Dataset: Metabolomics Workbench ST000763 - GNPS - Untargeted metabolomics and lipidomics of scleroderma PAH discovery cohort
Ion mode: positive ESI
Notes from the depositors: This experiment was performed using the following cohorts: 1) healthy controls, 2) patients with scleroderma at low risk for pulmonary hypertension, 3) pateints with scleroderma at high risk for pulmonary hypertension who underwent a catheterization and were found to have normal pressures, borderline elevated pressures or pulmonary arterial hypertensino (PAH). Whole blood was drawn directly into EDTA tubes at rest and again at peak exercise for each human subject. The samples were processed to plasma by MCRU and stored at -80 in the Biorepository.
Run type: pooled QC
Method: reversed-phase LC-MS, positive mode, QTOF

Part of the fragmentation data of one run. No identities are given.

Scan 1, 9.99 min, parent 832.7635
50-100% at m/z 535.472, 573.488, 561.488.
10-50% at m/z 559.473, 547.471, 575.502, 587.502, 533.457, 537.488, 815.711.

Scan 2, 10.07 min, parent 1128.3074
50-100% at m/z 1128.316.
10-50% at m/z 429.088, 355.071.
0-10% at m/z 503.111, 281.049, 221.084, 341.019, 295.102, 1111.302, 369.121.

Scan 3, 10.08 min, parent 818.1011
50-100% at m/z 523.466.
10-50% at m/z 521.463, 800.794, 184.077, 495.427.
0-10% at m/z 547.465, 495.449.

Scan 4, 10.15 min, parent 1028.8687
50-100% at m/z 1028.870.
0-10% at m/z 100.114, 968.693, 1010.972, 969.672, 879.736, 173.081, 878.688, 172.113, 116.146.

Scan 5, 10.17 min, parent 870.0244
50-100% at m/z 575.502, 588.597, 264.268.
10-50% at m/z 782.586, 573.484, 597.498, 599.493, 853.728, 768.602, 266.274.

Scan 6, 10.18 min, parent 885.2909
50-100% at m/z 866.833, 563.503, 564.508.
10-50% at m/z 867.830, 868.748, 885.288, 867.742, 586.592, 585.487, 264.269.

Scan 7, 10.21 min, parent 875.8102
50-100% at m/z 578.519, 602.516, 858.755, 576.502, 579.525, 601.512, 577.512, 580.528.
10-50% at m/z 575.497, 600.505.

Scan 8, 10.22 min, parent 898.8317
50-100% at m/z 881.756, 601.516, 599.501, 603.532.
10-50% at m/z 625.517, 575.502, 863.748, 597.487, 339.290.
0-10% at m/z 261.222.

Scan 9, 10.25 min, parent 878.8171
50-100% at m/z 878.808.
10-50% at m/z 100.113.
0-10% at m/z 74.098, 621.486, 622.483, 577.521, 83.087, 574.488, 875.949, 600.503.

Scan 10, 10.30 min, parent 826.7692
50-100% at m/z 826.770.
10-50% at m/z 552.503, 551.496, 553.503, 525.475.
0-10% at m/z 549.492, 580.525, 526.480, 579.526, 527.484.

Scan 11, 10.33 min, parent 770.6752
50-100% at m/z 770.675.
10-50% at m/z 100.114.
0-10% at m/z 341.180, 184.072, 83.087, 342.191, 55.053, 339.342.

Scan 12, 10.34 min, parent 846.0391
50-100% at m/z 828.896, 758.571, 600.506, 549.479.
10-50% at m/z 828.839, 758.536, 573.492, 547.458.

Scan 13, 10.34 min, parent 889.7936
50-100% at m/z 889.787.
10-50% at m/z 601.515, 575.500.
0-10% at m/z 577.517, 871.867, 603.531, 874.786, 857.764, 633.640, 59.062.

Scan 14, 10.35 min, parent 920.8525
50-100% at m/z 615.897, 920.841, 614.895.
10-50% at m/z 613.891, 616.897.
0-10% at m/z 88.114, 88.077.

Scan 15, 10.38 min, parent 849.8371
50-100% at m/z 576.507, 552.507.
10-50% at m/z 575.504, 578.522, 550.491, 551.504, 549.487, 577.518.
0-10% at m/z 604.539, 313.274.

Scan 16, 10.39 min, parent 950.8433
50-100% at m/z 603.535, 651.534.
10-50% at m/z 933.790, 577.518, 629.550, 677.551, 649.516, 653.549, 339.286.
0-10% at m/z 313.253.

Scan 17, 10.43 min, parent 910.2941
50-100% at m/z 910.303.
10-50% at m/z 607.850, 603.529, 606.850, 602.527, 605.849, 885.760.
0-10% at m/z 627.530, 604.534, 608.859.

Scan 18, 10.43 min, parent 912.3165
50-100% at m/z 912.314.
10-50% at m/z 591.538, 608.859, 610.870, 609.867, 607.848, 611.878, 894.862.
0-10% at m/z 625.517, 612.879.

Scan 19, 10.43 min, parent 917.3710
50-100% at m/z 612.886, 613.891.
0-10% at m/z 611.882, 614.894.

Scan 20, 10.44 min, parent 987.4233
50-100% at m/z 987.411.
10-50% at m/z 905.751, 88.114.
0-10% at m/z 606.620, 116.145, 905.795, 882.891, 102.127, 882.859, 116.139.

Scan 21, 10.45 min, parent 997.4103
50-100% at m/z 997.408.
10-50% at m/z 88.114, 88.078.
0-10% at m/z 100.114.

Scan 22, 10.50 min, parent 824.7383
50-100% at m/z 551.503.
10-50% at m/z 523.473, 579.535.

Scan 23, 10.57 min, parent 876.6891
50-100% at m/z 577.516, 603.531.
10-50% at m/z 575.501, 579.532.
0-10% at m/z 859.773, 605.547, 265.253, 873.990, 339.289, 313.274.

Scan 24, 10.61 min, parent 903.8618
50-100% at m/z 604.536, 602.522, 603.534, 606.552.
10-50% at m/z 601.518, 605.550, 886.794, 630.553.
0-10% at m/z 578.522, 629.550.

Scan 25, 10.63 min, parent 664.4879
50-100% at m/z 369.351.
10-50% at m/z 629.533.
0-10% at m/z 552.331, 147.116, 647.556, 177.112, 243.208, 496.271, 215.166, 367.347.

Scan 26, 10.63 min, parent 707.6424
50-100% at m/z 707.648.
10-50% at m/z 59.064.
0-10% at m/z 385.362, 184.069, 116.138, 384.371.

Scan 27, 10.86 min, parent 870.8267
50-100% at m/z 870.823.
10-50% at m/z 582.543, 581.540, 583.547, 580.538.
0-10% at m/z 579.530, 573.490, 853.726, 599.498, 783.568.

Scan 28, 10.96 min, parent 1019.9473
50-100% at m/z 1019.947, 937.818.
10-50% at m/z 369.352.
0-10% at m/z 912.806, 737.708, 961.819, 130.161.

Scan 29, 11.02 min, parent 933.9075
50-100% at m/z 636.599, 660.599, 634.583, 604.537, 576.505, 632.567.
10-50% at m/z 635.595, 575.503, 633.581, 603.534.

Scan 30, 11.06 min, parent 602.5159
50-100% at m/z 602.516.
10-50% at m/z 88.114.
0-10% at m/z 88.076, 525.203, 149.132.

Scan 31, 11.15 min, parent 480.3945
50-100% at m/z 88.113, 480.395.
10-50% at m/z 89.118.
0-10% at m/z 372.974, 88.078, 379.234, 281.047, 393.256, 445.360, 90.118.

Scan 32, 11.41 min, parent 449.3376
50-100% at m/z 449.341.
10-50% at m/z 59.063, 350.344.
0-10% at m/z 366.211, 350.186, 88.114, 414.303, 366.178, 407.197, 127.087.

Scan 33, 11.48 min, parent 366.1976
50-100% at m/z 279.094.
10-50% at m/z 88.114, 366.198, 201.046.
0-10% at m/z 296.916, 282.183, 138.025, 246.105, 88.075.

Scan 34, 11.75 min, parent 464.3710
50-100% at m/z 464.373, 74.098.
10-50% at m/z 447.116.
0-10% at m/z 343.018, 431.087, 88.114, 429.090, 381.220, 341.019, 100.115.

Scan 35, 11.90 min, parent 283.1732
50-100% at m/z 114.962.
10-50% at m/z 102.969, 163.026, 162.988, 171.024, 196.144, 227.088, 223.048, 241.161, 88.113.

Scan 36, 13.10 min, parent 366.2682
50-100% at m/z 279.093.
10-50% at m/z 88.113.
0-10% at m/z 201.046, 223.109, 331.252, 324.194, 88.077, 282.180, 100.114.

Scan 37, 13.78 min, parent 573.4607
50-100% at m/z 573.465.
10-50% at m/z 59.063.
0-10% at m/z 513.186, 453.178, 261.109, 513.236, 490.275, 513.169, 415.270, 183.191.

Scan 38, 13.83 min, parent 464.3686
50-100% at m/z 464.374, 74.098.
10-50% at m/z 447.116.
0-10% at m/z 343.016, 431.083, 88.114, 429.089, 341.019, 223.066, 381.214.

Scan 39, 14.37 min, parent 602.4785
50-100% at m/z 88.113.
10-50% at m/z 88.077, 525.212.
0-10% at m/z 507.168, 567.346, 537.246, 284.966, 542.216, 357.059.

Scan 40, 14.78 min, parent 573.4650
50-100% at m/z 573.467.
10-50% at m/z 59.063.
0-10% at m/z 453.178, 455.227, 513.249, 183.187, 513.169, 261.116, 100.113.

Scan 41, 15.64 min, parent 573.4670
50-100% at m/z 573.465.
10-50% at m/z 59.063.
0-10% at m/z 261.111, 513.187, 513.227, 415.273, 88.116.

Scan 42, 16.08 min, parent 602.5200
50-100% at m/z 88.113.
10-50% at m/z 88.077.
0-10% at m/z 100.112, 525.216, 503.305, 507.158.

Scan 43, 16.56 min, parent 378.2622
50-100% at m/z 279.093.
10-50% at m/z 378.262, 100.114, 257.968, 256.965.
0-10% at m/z 201.047, 295.178, 297.010, 88.114, 257.931.

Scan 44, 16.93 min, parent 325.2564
50-100% at m/z 88.114.
10-50% at m/z 238.157, 264.990, 223.107, 283.172.
0-10% at m/z 84.082, 242.188, 196.144, 208.168, 224.106.

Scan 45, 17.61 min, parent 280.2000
50-100% at m/z 98.976, 149.023, 280.202, 150.026, 159.033.
10-50% at m/z 202.050, 160.036, 158.996, 238.156, 160.001.

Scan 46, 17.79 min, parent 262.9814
50-100% at m/z 262.981.
10-50% at m/z 104.993, 143.054, 203.079, 101.009, 203.112, 143.019, 82.999.
0-10% at m/z 132.140, 180.977.

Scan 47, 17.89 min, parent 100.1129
50-100% at m/z 55.058, 83.087, 100.114.
0-10% at m/z 53.042.

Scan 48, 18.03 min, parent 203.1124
50-100% at m/z 82.999, 143.055, 101.008.
10-50% at m/z 143.018, 203.111, 128.957, 101.948.
0-10% at m/z 111.002, 98.095, 161.099.

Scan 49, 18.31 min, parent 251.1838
50-100% at m/z 149.023.
10-50% at m/z 251.185, 177.054.
0-10% at m/z 121.028, 205.086, 149.049, 209.189, 101.115, 117.091, 59.054.

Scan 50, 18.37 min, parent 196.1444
50-100% at m/z 196.147, 154.978, 113.951.
10-50% at m/z 112.049, 154.096, 154.062.
0-10% at m/z 69.964, 71.941, 136.047, 73.030.

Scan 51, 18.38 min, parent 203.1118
50-100% at m/z 82.999, 143.055, 101.009.
10-50% at m/z 203.109, 143.021, 125.027.
0-10% at m/z 161.096, 101.950, 162.032, 111.005.

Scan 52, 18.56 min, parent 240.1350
50-100% at m/z 240.135, 127.086.
10-50% at m/z 85.040, 180.979.
0-10% at m/z 149.025, 198.123, 158.010, 223.117, 198.085, 179.994.

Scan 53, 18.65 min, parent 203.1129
50-100% at m/z 82.999, 143.055, 101.009.
10-50% at m/z 203.112, 143.019.
0-10% at m/z 162.009, 128.955, 161.097, 161.973, 125.019.
